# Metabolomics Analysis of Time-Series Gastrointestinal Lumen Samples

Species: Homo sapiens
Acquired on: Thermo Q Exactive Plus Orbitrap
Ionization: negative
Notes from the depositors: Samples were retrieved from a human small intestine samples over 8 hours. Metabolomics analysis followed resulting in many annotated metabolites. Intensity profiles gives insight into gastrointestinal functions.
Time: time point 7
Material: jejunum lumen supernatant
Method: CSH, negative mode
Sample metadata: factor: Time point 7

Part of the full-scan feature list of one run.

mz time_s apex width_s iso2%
211.2260 291 2.5e5 8 -
213.0889 291 1.7e5 4 -
269.2477 291 1.2e5 5 -
114.9347 291 1.1e5 2 -
486.8984 291 1.0e5 7 -
449.3109 292 6.1e5 7 -
197.0473 292 2.1e5 7 -
533.4200 292 1.7e5 3 -
299.0051 292 1.2e5 3 -
382.9140 292 1.2e5 11 -
142.0394 292 1.1e5 5 -
341.2683 292 1.1e5 3 -
465.3237 293 2.3e5 4 -
226.0896 293 1.4e5 4 -
287.9933 293 1.3e5 7 -
612.3925 293 1.1e5 5 -
126.0908 293 1.0e5 6 -
215.0811 293 9.5e4 5 -
298.1290 293 3.9e5 6 -
230.0479 293 3.2e5 6 -
314.9267 293 3.2e5 9 -
393.2827 293 2.9e5 6 -
672.4140 293 2.8e5 5 -
445.3524 293 2.2e5 9 -
218.9623 293 2.1e5 5 -
493.3577 293 2.0e5 5 -
714.5514 293 2.0e5 4 -
774.5719 293 1.8e5 4 -
297.9966 293 1.8e5 4 -
171.1013 293 1.7e5 6 -
577.4127 293 1.7e5 5 -
199.1692 293 1.3e5 4 -
409.2436 293 1.2e5 3 -
407.2819 293 1.1e5 3 -
255.0716 293 1.1e5 4 -
492.3605 294 7.7e5 7 -
184.0421 294 5.1e5 7 -
445.2199 294 4.6e5 3 53
166.0314 294 3.4e5 6 -
262.0200 294 2.6e5 17 -
325.1832 294 2.5e5 8 -
469.2642 294 2.5e5 5 -
202.9861 294 2.2e5 15 -
450.3134 294 2.0e5 5 -
212.0998 294 2.0e5 8 -
471.3828 294 1.6e5 2 -
220.0188 294 1.6e5 4 -
286.1105 294 1.3e5 6 -
405.3025 294 1.3e5 3 -
276.9421 294 1.2e5 5 -
370.8675 294 1.2e5 5 -
533.4033 294 1.2e5 2 -
322.9474 294 6.9e4 5 -
394.2617 294 3.6e5 4 -
143.1062 294 3.4e5 28 -
316.1030 294 2.9e5 6 -
269.0874 294 2.2e5 4 -
256.0820 294 1.8e5 5 -
344.9292 294 1.7e5 3 -
284.2667 294 1.5e5 8 -
186.1124 294 1.4e5 3 -
300.9110 294 1.3e5 4 -
383.1736 294 1.3e5 5 -
619.4599 294 1.3e5 4 -
297.1520 294 1.2e5 3 -
371.2355 294 1.2e5 4 -
126.3434 294 1.2e5 5 -
265.1468 294 1.1e5 10 -
477.3415 294 1.0e5 3 -
373.3129 294 6.9e4 2 -
583.3504 294 6.6e4 5 -
311.1676 295 3.0e5 11 -
212.0959 295 2.9e5 4 -
374.8934 295 1.5e5 6 -
496.8884 295 1.1e5 5 -
221.1535 295 1.1e5 3 -
281.2476 295 2.2e5 9 -
396.9293 295 1.8e5 6 -
213.1324 295 1.5e5 6 -
414.8860 295 1.4e5 5 -
404.8959 295 1.4e5 9 -
418.9112 295 1.4e5 5 -
352.2120 295 1.4e5 3 -
403.3051 295 1.2e5 5 -
274.1802 295 1.1e5 6 -
500.9143 295 6.8e4 7 -
344.1344 295 3.1e5 7 -
256.2353 295 1.7e5 8 -
213.0172 295 1.2e5 3 -
212.1057 295 8.5e4 3 -
419.3184 296 3.5e5 7 -
305.0221 296 2.1e5 14 -
436.3782 296 1.2e5 5 -
137.0259 296 1.4e5 6 -
223.0190 296 3.0e5 16 -
475.3779 296 1.1e5 2 -
639.4285 297 1.8e5 3 -
146.0232 297 1.1e5 4 -
610.5035 297 3.1e5 4 -
501.4148 297 1.2e5 3 -
426.9321 297 1.1e5 4 -
596.4874 297 1.1e5 2 -
550.4827 298 2.6e5 5 -
213.0204 298 1.8e5 12 -
240.9445 298 1.2e5 7 -
334.1056 298 1.0e5 3 -
310.9010 298 2.1e5 8 -
613.4778 298 1.3e5 4 -
242.9846 298 1.0e5 7 -
215.0811 298 8.9e4 6 -
155.9454 298 1.9e5 7 -
373.0090 298 1.5e5 8 -
212.1341 299 7.4e5 4 -
116.0238 299 1.2e5 4 -
790.5585 299 1.7e5 4 -
268.9004 299 1.2e5 5 -
208.9335 300 7.7e5 8 -
840.5743 300 1.8e5 3 -
288.9077 300 2.7e5 8 -
135.0342 301 2.2e5 5 -
568.4927 301 1.7e5 3 -
763.5952 301 1.6e5 2 -
544.4485 301 4.7e5 4 38
213.0220 301 1.5e5 4 -
269.2478 301 9.8e4 10 -
286.9109 302 5.2e5 8 -
156.9419 302 2.0e5 8 -
863.5628 302 1.5e5 4 -
196.0237 302 1.0e5 2 -
212.9263 303 3.4e5 9 -
148.1116 303 1.3e5 3 -
606.4857 303 1.1e5 3 -
304.2091 303 1.4e5 2 -
209.9334 303 7.0e4 8 -
284.2666 303 1.6e5 5 -
215.0813 303 1.1e5 2 -
175.9517 303 9.4e4 7 -
445.2201 304 3.5e5 8 -
508.3480 304 2.9e5 2 -
393.2830 304 2.1e5 6 -
394.2613 304 1.6e5 3 -
447.2168 304 1.6e5 2 -
445.3523 304 2.3e5 9 -
439.2818 304 2.1e5 2 -
370.2425 304 1.6e5 2 -
734.5323 304 1.4e5 3 -
139.0054 304 7.5e5 3 -
135.0341 304 2.7e5 5 -
913.5377 304 2.6e5 2 -
265.1465 304 9.8e4 3 -
899.5221 305 7.4e4 5 -
807.4902 305 7.2e4 4 -
816.5742 305 5.3e5 4 -
817.5190 305 2.6e5 4 -
753.5451 305 2.2e5 5 -
171.1012 305 1.5e5 6 -
288.0298 306 1.3e5 4 -
449.3108 306 6.1e5 7 -
187.6337 306 2.6e5 4 -
701.5575 306 1.9e5 3 -
302.0874 306 8.6e4 5 -
187.3828 307 6.8e5 4 -
433.3336 307 3.8e5 7 -
187.3881 307 3.6e5 4 -
817.5772 307 3.0e5 4 -
316.1029 307 2.6e5 3 -
1500.0695 307 2.5e5 2 -
594.5083 307 1.7e5 3 -
187.6388 307 1.7e5 4 -
287.9932 307 1.5e5 5 -
173.1168 307 9.0e4 7 -
286.1105 307 8.6e4 4 -
818.5214 307 7.8e4 4 -
212.0925 307 4.4e5 33 -
171.1375 307 1.9e5 5 -
1466.1093 307 1.7e5 2 -
269.0873 307 1.7e5 3 -
213.1337 307 1.6e5 9 -
751.4981 307 8.6e4 3 -
186.1123 307 7.6e4 4 -
358.1500 307 7.5e5 6 -
344.1342 307 3.5e5 5 -
450.3135 307 1.9e5 5 -
858.6012 307 1.7e5 3 -
215.0802 307 1.0e5 3 -
298.1290 308 3.1e5 6 -
419.3184 308 3.1e5 8 -
294.1782 308 3.0e5 2 -
436.3780 308 2.9e5 6 -
211.2262 308 2.9e5 3 -
465.3397 308 2.8e5 3 -
135.0343 308 2.7e5 4 -
230.0478 308 2.0e5 7 -
746.5688 308 1.7e5 2 -
763.5841 308 1.4e5 3 -
218.0052 308 1.3e5 6 -
463.3446 308 3.7e5 3 -
570.4637 308 8.0e4 5 -
256.0818 308 8.0e4 5 -
423.4195 308 4.7e5 4 -
857.5978 308 3.6e5 5 -
197.0472 308 1.8e5 7 -
226.0894 308 1.7e5 2 -
577.4127 308 1.2e5 7 -
304.2074 309 2.5e5 2 -
449.3596 309 2.0e5 4 -
843.5830 309 1.9e5 3 -
541.3216 309 1.7e5 2 -
129.0905 309 7.1e4 4 -
215.0669 309 6.7e4 3 -
466.3431 309 6.6e4 2 -
166.0315 309 2.6e5 13 -
212.0959 309 2.6e5 3 -
213.0888 309 1.9e5 6 -
232.9781 309 1.8e5 11 -
215.0809 309 1.2e5 2 -
116.0238 309 1.2e5 10 -
368.2458 310 3.8e5 23 -
173.9560 310 2.5e5 16 -
483.3255 310 3.5e5 17 -
215.0033 310 2.9e5 53 -
233.9230 310 1.8e5 9 -
447.2168 310 1.3e5 5 -
212.0516 311 2.5e5 17 -
439.2821 311 1.6e5 5 -
220.0190 311 1.6e5 8 -
334.1054 311 1.1e5 5 -
332.2695 311 1.1e5 4 -
135.0341 311 2.4e5 5 -
156.9419 311 2.0e5 15 -
142.0394 311 1.0e5 5 -
445.2201 312 2.8e5 14 -
370.2426 312 1.4e5 8 -
116.9709 312 1.9e5 15 -
236.9703 312 1.4e5 5 -
208.9335 313 6.7e5 15 -
484.3286 313 1.4e5 4 -
212.1035 313 1.3e5 14 -
143.0196 313 1.0e5 11 -
210.9303 313 3.9e5 14 -
297.9965 313 1.5e5 9 -
284.9895 314 1.1e5 2 -
292.9448 314 1.2e5 2 -
590.4723 314 1.1e5 3 -
589.4787 315 1.5e5 3 -
234.9197 315 2.9e5 14 -
137.0259 315 1.5e5 3 -
114.9347 315 1.0e5 4 -
374.8934 315 1.2e5 3 -
612.5187 315 9.4e4 2 -
588.4750 316 3.9e5 4 -
482.3315 316 2.6e5 18 -
843.5932 316 1.9e5 1 -
212.0482 316 2.1e5 2 -
370.8674 316 1.0e5 10 -
209.9334 316 9.5e4 3 -
842.5893 316 2.1e5 4 -
336.9088 316 1.3e5 10 -
286.9109 317 4.4e5 14 -
157.0854 317 1.4e5 1 -
297.1520 317 1.0e5 1 -
292.8905 317 2.1e5 14 -
212.9261 318 2.8e5 10 -
213.0197 318 1.5e5 18 -
121.0279 319 1.0e5 3 -
142.0032 319 9.5e4 4 -
322.9475 319 8.4e4 9 -
904.6171 319 1.3e5 3 -
472.3548 319 1.3e5 10 -
878.6016 319 3.5e5 4 -
268.9002 320 1.1e5 3 -
582.5097 320 9.5e4 2 -
570.4642 321 1.4e5 3 -
156.9794 321 1.1e5 2 -
212.1030 321 1.0e5 3 -
300.9111 321 9.5e4 18 -
558.4641 321 2.6e5 3 19
414.8857 321 1.3e5 3 -
366.9924 321 9.5e4 11 -
288.9077 321 2.7e5 13 -
291.0065 321 2.3e5 12 -
373.0089 321 2.0e5 9 -
588.4747 321 1.9e5 4 -
310.9011 321 1.8e5 11 -
484.3295 321 1.0e5 2 -
489.3936 321 9.6e4 5 -
632.5008 322 1.2e5 2 -
138.0181 322 9.1e4 8 -
212.1343 323 5.7e5 2 -
215.0809 323 9.6e4 3 -
212.0993 323 2.6e5 3 -
436.3779 324 3.2e5 6 -
220.0190 324 2.1e5 5 -
393.2830 324 2.0e5 10 -
619.4596 324 1.1e5 3 -
358.1500 324 7.4e5 5 -
433.3339 324 5.4e5 5 -
381.3724 324 4.7e5 4 -
139.0054 324 4.0e5 14 -
419.3185 324 3.8e5 6 -
344.1344 324 3.4e5 4 -
445.3524 324 2.6e5 7 -
404.8958 324 1.6e5 5 -
486.8986 324 1.1e5 10 -
126.3433 324 1.0e5 3 -
293.1748 325 6.3e5 5 -
449.3109 325 5.6e5 5 -
166.0314 325 2.8e5 7 -
316.1029 325 2.2e5 5 -
298.1290 325 3.2e5 5 -
577.4124 325 1.7e5 4 -
171.1013 325 1.6e5 3 -
396.9293 325 1.5e5 7 -
533.4047 325 1.3e5 3 -
276.9419 325 1.2e5 5 -
437.3813 325 1.1e5 4 -
287.9934 325 1.0e5 2 -
302.0876 325 9.8e4 4 -
269.2477 325 1.2e5 3 -
417.3211 325 6.7e4 5 -
393.2944 326 1.5e5 8 -
126.0908 326 9.9e4 4 -
230.0478 326 2.5e5 6 -
344.9780 326 1.0e5 4 -
269.0876 326 9.6e4 6 -
212.0482 327 2.3e5 3 -
336.9629 327 8.4e4 12 -
284.2667 327 1.3e5 6 -
344.9291 327 1.1e5 4 -
483.3259 328 3.2e5 4 -
213.1329 328 1.4e5 8 -
284.9895 328 1.3e5 7 -
242.9844 328 1.2e5 2 -
215.0811 328 9.9e4 2 -
418.9114 328 1.2e5 3 -
268.9003 328 1.1e5 2 -
383.1734 328 1.0e5 7 -
143.1061 329 2.4e5 10 -
445.2203 329 2.1e5 3 -
508.3474 329 1.7e5 4 -
288.9077 329 2.1e5 3 -
256.2353 329 1.8e5 15 -
472.3548 329 1.0e5 3 -
1173.7578 329 3.0e5 2 -
212.0994 330 1.6e5 3 -
196.0236 330 1.1e5 10 -
496.8881 330 7.0e4 2 -
792.5740 330 3.3e5 5 -
215.0086 330 1.8e5 10 -
215.0800 330 1.1e5 4 -
536.3938 331 4.2e5 5 -
148.1116 331 1.5e5 4 -
127.3441 331 7.5e4 4 -
262.9261 331 6.6e4 5 -
947.8044 332 7.0e5 4 30
118.3493 332 6.8e5 4 -
118.3520 332 3.5e5 4 -
118.6003 332 2.2e5 4 -
121.0279 332 1.4e5 3 -
118.6028 332 1.1e5 4 -
516.4041 332 2.9e5 4 -
1175.7729 333 6.3e5 4 33
142.0395 333 7.7e4 13 -
138.0181 333 7.2e4 3 -
139.0054 333 4.1e5 12 -
137.0259 333 1.7e5 5 -
213.0172 333 1.4e5 5 -
114.9347 333 8.1e4 6 -
116.0238 333 6.6e4 9 -
135.0342 334 2.6e5 38 -
269.0875 334 1.4e5 2 -
227.2006 334 1.4e5 2 -
157.0854 334 7.1e4 18 -
900.5929 334 2.0e5 3 -
171.1376 334 1.8e5 12 -
212.0481 334 2.0e5 5 -
439.2821 334 1.8e5 5 -
174.9523 335 7.1e5 34 -
804.5745 335 3.1e5 4 -
316.1030 335 1.7e5 5 -
370.2427 335 1.5e5 4 -
394.2615 335 1.5e5 7 -
886.5758 335 1.2e5 4 -
156.9418 335 2.0e5 7 -
148.1116 335 1.6e5 4 -
469.2642 336 2.5e5 10 -
508.3477 336 1.3e5 4 -
196.0237 336 1.1e5 5 -
892.6172 336 2.5e5 3 -
262.0200 336 2.4e5 26 -
311.1676 336 2.2e5 5 -
155.9454 336 1.6e5 13 -
210.9303 336 3.9e5 28 -
445.2200 337 2.5e5 27 -
213.1329 337 1.7e5 16 -
176.9479 337 3.1e5 18 -
288.9077 337 2.4e5 26 -
226.0897 337 1.3e5 6 -
264.0156 338 1.1e5 3 -
233.9230 338 1.8e5 22 -
